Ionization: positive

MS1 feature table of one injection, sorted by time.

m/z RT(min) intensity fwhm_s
569.322 2.31 8.3e3 2
236.070 2.31 5.4e3 13
569.068 2.32 7.3e3 2
551.563 2.32 5.2e3 2
275.111 2.33 6.2e3 2
434.568 2.33 5.2e3 2
348.180 2.33 4.2e3 3
243.184 2.33 4.1e4 2
229.155 2.33 1.3e4 3
170.060 2.34 3.7e4 2
159.092 2.34 2.6e4 2
117.057 2.34 2.3e4 2
188.318 2.34 2.2e4 1
132.081 2.34 2.1e4 2
115.054 2.34 1.9e4 2
289.049 2.34 1.7e4 2
130.065 2.34 1.3e4 2
142.065 2.34 1.2e4 2
145.083 2.34 8.3e3 2
243.044 2.34 7.4e3 2
306.040 2.34 7.2e3 2
279.092 2.34 7.1e3 7
373.002 2.34 6.4e3 2
586.297 2.34 6.2e3 2
160.076 2.34 5.3e3 2
631.819 2.34 4.8e3 3
586.545 2.34 4.4e3 2
341.011 2.34 4.4e3 2
505.452 2.34 4.1e3 3
622.328 2.34 1.8e4 2
622.073 2.34 1.4e4 3
590.316 2.34 1.3e4 3
498.065 2.34 1.1e4 2
498.265 2.34 8.7e3 3
442.994 2.34 8.4e3 2
497.865 2.34 8.2e3 2
443.245 2.34 7.0e3 2
284.071 2.34 6.0e3 2
329.197 2.34 4.6e3 2
505.461 2.34 4.5e3 3
505.654 2.34 4.4e3 2
416.253 2.35 8.7e3 2
590.063 2.36 5.1e3 2
708.364 2.36 4.7e3 2
405.601 2.37 1.1e4 2
367.655 2.37 9.3e3 2
297.169 2.37 5.6e3 3
605.261 2.37 5.0e3 2
242.088 2.37 4.7e3 2
543.317 2.37 4.7e3 2
486.669 2.37 4.6e3 2
577.261 2.38 9.4e3 1
378.641 2.38 9.3e3 3
379.635 2.38 7.2e3 2
236.999 2.38 4.4e3 3
475.505 2.38 2.6e4 2
475.255 2.38 2.6e4 2
633.334 2.38 1.8e4 2
658.837 2.38 8.2e3 3
484.992 2.38 7.6e3 2
272.933 2.38 6.9e3 4
476.006 2.38 6.0e3 2
645.984 2.38 4.2e3 1
281.113 2.39 1.2e4 2
484.742 2.39 8.9e3 3
682.043 2.39 4.4e3 2
692.040 2.40 6.6e3 2
590.649 2.40 5.5e3 2
448.252 2.40 7.7e3 2
459.244 2.40 7.6e3 3
456.234 2.40 6.6e3 2
304.492 2.40 4.9e3 2
443.488 2.40 4.8e3 2
509.605 2.40 4.6e3 3
522.783 2.41 4.4e3 2
590.305 2.41 5.9e3 2
390.186 2.42 6.3e3 3
261.143 2.42 2.4e4 3
442.558 2.42 5.2e3 2
384.772 2.42 5.1e3 2
547.622 2.43 2.0e4 2
378.632 2.43 1.1e4 2
548.291 2.43 7.9e3 2
487.260 2.43 5.2e3 3
420.458 2.43 4.7e3 2
129.978 2.43 4.3e3 100
718.301 2.43 1.0e4 3
257.975 2.43 5.8e3 2
487.507 2.43 4.7e3 3
321.130 2.44 1.2e4 2
533.866 2.44 8.6e3 2
300.200 2.44 8.2e3 2
667.081 2.44 7.6e3 2
533.668 2.44 7.4e3 2
666.826 2.44 6.7e3 2
534.269 2.44 4.1e3 2
686.312 2.44 5.9e3 2
667.339 2.44 4.9e3 3
362.637 2.44 4.3e3 2
504.937 2.45 7.9e3 3
